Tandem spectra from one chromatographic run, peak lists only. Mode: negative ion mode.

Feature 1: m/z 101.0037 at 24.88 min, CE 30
53.1794|6; 60.1727|7; 68.8559|7; 72.1566|9; 97.7089|6; 101.0037|100

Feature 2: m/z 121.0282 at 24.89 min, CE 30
58.4897|3; 60.1651|4; 66.6308|3; 71.6483|5; 72.5518|3; 73.8070|3;
81.1814|4; 88.6192|3; 90.5656|3; 97.7163|4; 121.0282|100

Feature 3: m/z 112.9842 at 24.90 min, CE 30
68.9943|100; 112.9838|6

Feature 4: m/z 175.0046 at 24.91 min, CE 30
72.9918|19; 75.0075|10; 100.0079|23; 101.0037|38; 117.0354|3; 118.9649|8;
130.9427|9; 132.0338|2; 145.0285|16; 146.0260|39; 146.9594|100

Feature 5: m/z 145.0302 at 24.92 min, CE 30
51.0763|5; 87.0245|23; 88.9175|5; 101.0036|13; 145.0302|100

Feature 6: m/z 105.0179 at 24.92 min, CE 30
59.0126|16; 72.9917|51; 75.0075|10; 105.0179|100

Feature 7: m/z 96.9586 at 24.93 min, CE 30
78.9575|40; 79.9556|4; 96.9584|100

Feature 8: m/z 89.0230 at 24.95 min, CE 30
59.0121|11; 60.9916|19; 66.0359|7; 72.9917|11; 89.0226|100

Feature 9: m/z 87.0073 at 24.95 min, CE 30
67.5771|23; 79.0247|25; 87.0075|100

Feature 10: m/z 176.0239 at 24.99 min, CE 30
72.9919|10; 75.0069|5; 78.9574|5; 100.0070|32; 101.0038|100; 113.0008|2;
117.0354|4; 118.9648|5; 130.0181|4; 131.0141|9; 132.0338|4; 133.0300|14;
145.0288|12; 146.0261|79; 146.9596|49; 147.9631|4; 158.9229|2; 174.0070|5

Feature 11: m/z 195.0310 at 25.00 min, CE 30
61.0087|2; 89.0035|5; 116.9982|3; 130.9910|6; 160.8404|100; 195.0302|2

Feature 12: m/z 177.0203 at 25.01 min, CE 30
78.9574|6; 92.9947|3; 100.0078|11; 101.0037|100; 113.0008|2; 131.0148|6;
132.0338|3; 133.0309|19; 134.0261|3; 141.8673|5; 146.0259|37; 174.0091|3;
175.0039|18; 177.0214|8

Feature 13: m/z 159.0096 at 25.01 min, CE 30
100.0070|5; 101.0037|16; 114.9875|2; 116.0023|1; 130.9825|4; 159.0103|100

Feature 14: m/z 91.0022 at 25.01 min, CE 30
71.9524|89; 72.9160|100; 74.2966|94; 78.3001|78; 86.3934|88

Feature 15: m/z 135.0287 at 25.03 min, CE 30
51.0068|29; 58.9962|38; 75.0075|76; 84.9286|37; 94.8964|33; 135.0281|100

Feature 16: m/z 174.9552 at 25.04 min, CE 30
72.9918|16; 75.0075|6; 100.0078|17; 101.0037|42; 117.0354|3; 118.9650|9;
130.9426|7; 145.0286|16; 146.0260|27; 146.9594|100

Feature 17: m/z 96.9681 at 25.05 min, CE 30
78.9575|100; 79.9559|8

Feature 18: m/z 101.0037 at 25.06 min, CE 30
56.2197|6; 57.0709|5; 72.1578|7; 73.2693|6; 82.1107|5; 92.1978|5;
101.0037|100

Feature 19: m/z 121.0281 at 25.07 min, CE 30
53.1107|3; 71.6466|5; 80.9184|3; 86.6667|3; 95.6240|3; 95.9485|3;
97.7190|6; 98.1963|3; 121.0280|100

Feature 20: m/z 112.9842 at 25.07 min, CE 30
68.9943|100; 112.9837|5

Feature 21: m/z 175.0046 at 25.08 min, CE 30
72.9917|15; 75.0075|7; 100.0080|18; 101.0037|36; 117.0354|3; 118.9651|7;
130.9427|5; 132.0338|3; 145.0286|16; 146.0260|33; 146.9594|100; 147.9631|2

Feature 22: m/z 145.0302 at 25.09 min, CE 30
64.0884|7; 87.0245|30; 101.0036|24; 134.1749|7; 145.0300|100

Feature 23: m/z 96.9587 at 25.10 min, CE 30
78.9574|40; 79.9556|4; 96.9584|100

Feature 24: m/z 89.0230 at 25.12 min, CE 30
60.9916|20; 72.6504|8; 72.9917|9; 89.0232|100

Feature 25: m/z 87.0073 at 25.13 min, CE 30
51.1595|29; 55.5041|24; 62.2421|22; 74.1347|25; 75.2205|23; 76.4894|23;
81.0643|24; 83.4233|23; 87.0075|100

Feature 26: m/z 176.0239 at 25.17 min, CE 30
72.9919|8; 75.0075|5; 78.9574|6; 100.0070|32; 101.0037|100; 113.0008|3;
118.9651|7; 131.0154|11; 132.0338|4; 133.0299|10; 145.0290|11; 146.0261|69;
146.9595|38; 147.9631|3; 174.0091|5

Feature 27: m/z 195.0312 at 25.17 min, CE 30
61.0087|3; 89.0041|6; 116.9994|3; 130.9909|7; 158.8469|3; 160.8404|100;
190.9991|3

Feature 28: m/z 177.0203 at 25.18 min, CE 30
78.9574|8; 92.9939|4; 100.0077|12; 101.0037|100; 113.0008|4; 131.0138|8;
133.0294|15; 141.8673|5; 146.0259|33; 175.0038|17; 177.0195|9

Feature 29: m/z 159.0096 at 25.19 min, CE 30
72.9917|1; 90.9403|1; 97.0645|1; 100.0079|5; 101.0038|17; 102.9879|1;
130.0631|1; 130.9827|6; 141.8673|1; 159.0103|100

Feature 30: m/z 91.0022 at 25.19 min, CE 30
52.0145|70; 57.0386|74; 61.0160|84; 65.0823|82; 69.9782|76; 72.9166|100;
82.0345|81; 87.9715|71; 89.0648|72

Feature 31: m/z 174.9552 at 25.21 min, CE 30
72.9918|15; 75.0075|5; 100.0077|19; 101.0037|38; 117.0354|2; 118.9647|11;
131.0152|8; 132.0338|3; 145.0285|20; 146.0259|28; 146.9594|100

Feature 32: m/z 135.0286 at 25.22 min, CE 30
72.9911|43; 75.0075|100; 83.0380|40; 111.0153|46; 135.0281|92

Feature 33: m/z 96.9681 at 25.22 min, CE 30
78.9575|100; 79.9558|11

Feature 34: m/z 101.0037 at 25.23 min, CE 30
55.1051|9; 70.8542|7; 72.1572|11; 75.6306|7; 92.6072|8; 101.0035|100

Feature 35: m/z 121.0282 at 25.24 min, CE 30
58.9931|5; 77.0540|3; 111.9599|3; 121.0281|100

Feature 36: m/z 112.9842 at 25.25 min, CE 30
68.9943|100; 112.9850|6

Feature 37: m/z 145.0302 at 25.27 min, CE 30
75.0192|4; 87.0245|16; 101.0036|18; 145.0301|100

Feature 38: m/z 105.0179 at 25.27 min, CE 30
59.0125|15; 72.9917|54; 75.0077|14; 105.0179|100

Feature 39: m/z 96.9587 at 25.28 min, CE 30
78.9575|41; 79.9557|3; 96.9584|100

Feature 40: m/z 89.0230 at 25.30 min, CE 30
55.1606|7; 60.9916|19; 72.6492|8; 72.9917|11; 79.6190|6; 80.2938|6;
81.4325|6; 89.0232|100

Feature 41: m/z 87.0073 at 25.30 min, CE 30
54.4521|31; 57.5027|33; 67.0246|30; 72.4757|31; 72.9184|35; 87.0075|100

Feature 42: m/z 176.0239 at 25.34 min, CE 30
58.9927|2; 72.9917|8; 75.0075|4; 78.9574|6; 100.0079|30; 101.0037|100;
117.0354|3; 118.9648|6; 131.0141|8; 132.0338|5; 133.0296|12; 145.0286|8;
146.0260|65; 146.9595|38; 147.9631|2; 158.9248|2; 174.0091|6

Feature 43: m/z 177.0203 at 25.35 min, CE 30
57.9968|3; 78.9576|6; 92.9939|3; 100.0077|13; 101.0036|100; 113.0008|5;
131.0147|6; 132.0338|2; 133.0295|15; 134.0247|3; 141.8673|6; 146.0258|30;
158.9248|2; 174.0091|2; 175.0040|19; 177.0192|10

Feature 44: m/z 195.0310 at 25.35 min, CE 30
75.0075|2; 89.0037|5; 116.9994|2; 130.9913|9; 160.8404|100

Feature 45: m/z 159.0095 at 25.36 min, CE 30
67.0158|1; 71.9304|1; 72.9911|1; 97.0645|1; 100.0070|6; 101.0037|17;
115.0191|1; 130.9824|4; 159.0103|100

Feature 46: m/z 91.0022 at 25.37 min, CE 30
71.3192|100; 86.6407|49

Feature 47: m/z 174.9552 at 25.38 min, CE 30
72.9917|18; 75.0075|8; 100.0069|19; 101.0037|43; 117.0354|2; 118.9648|7;
130.9427|6; 145.0289|18; 146.0260|26; 146.9594|100

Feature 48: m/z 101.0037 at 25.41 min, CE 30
52.3506|7; 53.7105|9; 55.9572|7; 70.5655|7; 72.2847|9; 93.1830|8;
97.6760|6; 101.0036|100

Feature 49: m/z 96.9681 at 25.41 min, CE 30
78.9574|100; 79.9557|8

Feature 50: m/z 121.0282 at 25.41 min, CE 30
52.6519|4; 64.7653|3; 66.7802|3; 71.6598|8; 97.7199|4; 118.3995|4;
121.0281|100

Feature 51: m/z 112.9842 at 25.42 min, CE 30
68.9944|100; 112.9850|5

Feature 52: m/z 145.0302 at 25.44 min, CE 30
59.3038|7; 61.8554|6; 62.5079|6; 71.6477|13; 87.0245|24; 101.0036|20;
145.0303|100

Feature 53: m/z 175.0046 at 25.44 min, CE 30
72.9918|16; 75.0075|7; 100.0079|18; 101.0037|43; 117.0354|3; 118.9650|10;
130.9428|8; 132.0338|3; 145.0288|11; 146.0260|35; 146.9595|100

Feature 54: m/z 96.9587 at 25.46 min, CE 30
71.4113|1; 78.9574|41; 79.9557|5; 96.9584|100

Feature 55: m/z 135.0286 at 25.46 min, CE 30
54.6800|43; 60.1333|39; 60.2356|38; 75.0075|92; 84.1764|38; 135.0296|100

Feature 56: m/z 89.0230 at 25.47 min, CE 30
59.0125|6; 60.9916|15; 72.9917|10; 89.0232|100

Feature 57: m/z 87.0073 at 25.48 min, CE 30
52.6841|32; 72.9178|44; 87.0075|100

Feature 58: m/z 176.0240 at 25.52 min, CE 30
70.9142|5; 72.9917|6; 75.0075|5; 78.9574|6; 92.9939|3; 100.0079|31;
101.0037|100; 113.0008|2; 117.0354|3; 118.9647|7; 131.0150|10; 132.0338|4;
133.0298|13; 145.0285|10; 146.0260|72; 146.9594|40; 174.0091|5

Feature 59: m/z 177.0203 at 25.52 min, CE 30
57.9968|2; 78.9574|6; 92.9939|3; 100.0080|10; 101.0036|100; 113.0008|5;
131.0153|9; 132.0338|2; 133.0310|15; 134.0261|3; 141.8671|8; 146.0260|33;
147.0286|4; 158.9248|2; 175.0038|20; 177.0192|10

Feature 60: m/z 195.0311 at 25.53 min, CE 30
75.0075|3; 89.0034|6; 116.9994|3; 130.9909|7; 158.8469|2; 160.8404|100;
193.0154|2; 195.0328|2

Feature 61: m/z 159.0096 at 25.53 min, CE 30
71.9310|2; 97.0645|2; 100.0081|6; 101.0037|18; 112.9211|1; 115.0191|1;
130.9822|6; 159.0103|100

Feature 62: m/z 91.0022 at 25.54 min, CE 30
50.6746|39; 51.3834|37; 52.4503|40; 55.2131|37; 55.4520|51; 57.7301|38;
71.0487|49; 71.3210|100; 79.5134|37; 84.2094|41

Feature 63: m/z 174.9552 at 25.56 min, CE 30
72.9918|19; 75.0075|6; 100.0078|17; 101.0037|38; 117.0354|3; 118.9647|7;
131.0138|6; 145.0286|14; 146.0260|31; 146.9593|100

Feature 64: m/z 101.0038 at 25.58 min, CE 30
57.0329|9; 59.5341|8; 72.1554|8; 81.7134|7; 89.1350|7; 95.9450|7;
101.0037|100

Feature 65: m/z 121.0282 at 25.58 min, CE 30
72.2853|6; 78.8637|3; 79.1214|3; 103.1467|3; 111.7187|4; 121.0282|100

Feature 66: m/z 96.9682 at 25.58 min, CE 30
78.9575|100; 79.9557|8

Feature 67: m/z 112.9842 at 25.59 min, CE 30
68.9943|100; 112.9847|5

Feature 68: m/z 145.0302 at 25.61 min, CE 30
53.4568|5; 70.5604|6; 71.2348|13; 87.0245|22; 97.7172|6; 101.0036|22;
124.5839|6; 145.0303|100

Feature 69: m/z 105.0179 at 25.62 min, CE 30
56.9566|2; 59.0125|14; 72.9917|51; 75.0074|14; 105.0179|100

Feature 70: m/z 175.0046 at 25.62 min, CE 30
72.9918|12; 75.0075|6; 100.0079|19; 101.0038|36; 118.9651|7; 130.0181|2;
131.0142|7; 145.0288|13; 146.0260|33; 146.9595|100

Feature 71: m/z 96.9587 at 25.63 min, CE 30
78.9575|40; 79.9558|4; 96.9584|100

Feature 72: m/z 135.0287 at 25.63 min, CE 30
71.0634|31; 75.0075|100; 87.0067|41; 95.9503|32; 101.9802|29; 135.0281|57

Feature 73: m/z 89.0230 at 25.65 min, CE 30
59.0125|11; 60.9916|9; 72.9917|9; 74.0542|6; 89.0232|100

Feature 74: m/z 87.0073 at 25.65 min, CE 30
64.9138|24; 71.8882|27; 72.9172|35; 87.0075|100

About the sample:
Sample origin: Homo sapiens
Mass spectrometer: Agilent 6545 QTOF
Preparation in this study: Cells washed with PBS, extracted with ice-cold 80% methanol by freeze-thaw cycles, lyophilized; reversed-phase C18 LC with Agilent 6545 QTOF, m/z 100-1200, DDA MS/MS.
Strain: MDA-MB-231
Genotype: control (empty vector)
Extract: 80% methanol
Material: breast cancer cells
Sample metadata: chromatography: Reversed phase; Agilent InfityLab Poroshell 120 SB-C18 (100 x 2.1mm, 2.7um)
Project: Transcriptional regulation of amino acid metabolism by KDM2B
